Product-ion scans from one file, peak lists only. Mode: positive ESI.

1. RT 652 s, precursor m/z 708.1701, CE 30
strong (>30%): 708.1698 663.4545 495.2657 439.2031
medium (5-30%): 551.3285 383.1411 327.0776 607.3906
weak (<5%): 57.0706 295.6909 308.0550 51.0031 609.2057 103.0710

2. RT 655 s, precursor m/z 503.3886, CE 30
strong (>30%): 503.3877
medium (5-30%): 351.2319 209.1998
weak (<5%): 209.2098 404.1184 113.1551 310.9576 209.2313

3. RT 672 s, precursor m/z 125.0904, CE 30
strong (>30%): 125.0904
medium (5-30%): 84.0643
weak (<5%): 83.0606 112.9614 51.9113 50.0198

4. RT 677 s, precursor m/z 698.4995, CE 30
strong (>30%): 119.0857
medium (5-30%): 653.4387 698.4971 209.2061
weak (<5%): 551.9930 270.3365 413.0917 660.0607 469.1002 167.0650 397.7495 74.0435 373.8118 223.9489 70.0164 69.9090

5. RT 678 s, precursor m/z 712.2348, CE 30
strong (>30%): 209.2013 415.9838 148.8758 327.9682 404.9691 370.3047 68.9407 550.4027 84.0450 66.9281 144.1851 94.1208

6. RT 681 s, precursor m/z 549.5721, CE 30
strong (>30%): 504.5131 537.9016 137.1610 469.2333 266.2841 56.0584 203.1932 73.9656

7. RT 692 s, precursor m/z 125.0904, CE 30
strong (>30%): 125.0904
medium (5-30%): 70.9382 68.9634 75.0700 83.0609 117.9120 66.0781

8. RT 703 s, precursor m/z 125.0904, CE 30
strong (>30%): 125.0903
medium (5-30%): 84.0643 83.0610
weak (<5%): 104.9808 68.0201 84.0528

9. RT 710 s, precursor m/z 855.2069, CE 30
strong (>30%): 855.2072
medium (5-30%): 226.8117 594.7222 214.0007 428.3224 727.5278 98.9206 191.7691 148.9041 158.1519

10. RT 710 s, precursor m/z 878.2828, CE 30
strong (>30%): 121.0753 696.4034 203.8151 604.5187 213.0996 310.3107 163.1485 70.9062 393.2200 314.0948 136.8411

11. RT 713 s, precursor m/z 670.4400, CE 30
strong (>30%): 625.3806 513.2570 457.1934
medium (5-30%): 401.1324 569.3198 670.4373 345.0674 508.0127 57.0706 338.3519 270.7456 143.1491
weak (<5%): 87.0719 55.0035

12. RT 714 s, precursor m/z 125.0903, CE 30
strong (>30%): 125.0904
medium (5-30%): 105.8877 107.0483 90.9156 114.0557 84.9009
weak (<5%): 52.0758

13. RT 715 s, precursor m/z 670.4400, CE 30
strong (>30%): 513.2571 625.3821 457.1939 345.0687
medium (5-30%): 401.1309 57.0706 670.4404 569.3192 344.2251 385.1478 85.8742 260.9021 98.1372 156.0287 216.8181

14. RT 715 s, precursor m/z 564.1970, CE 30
strong (>30%): 68.0443 387.1883 62.9259 146.0986 174.8104 126.8328 58.9177 57.9738
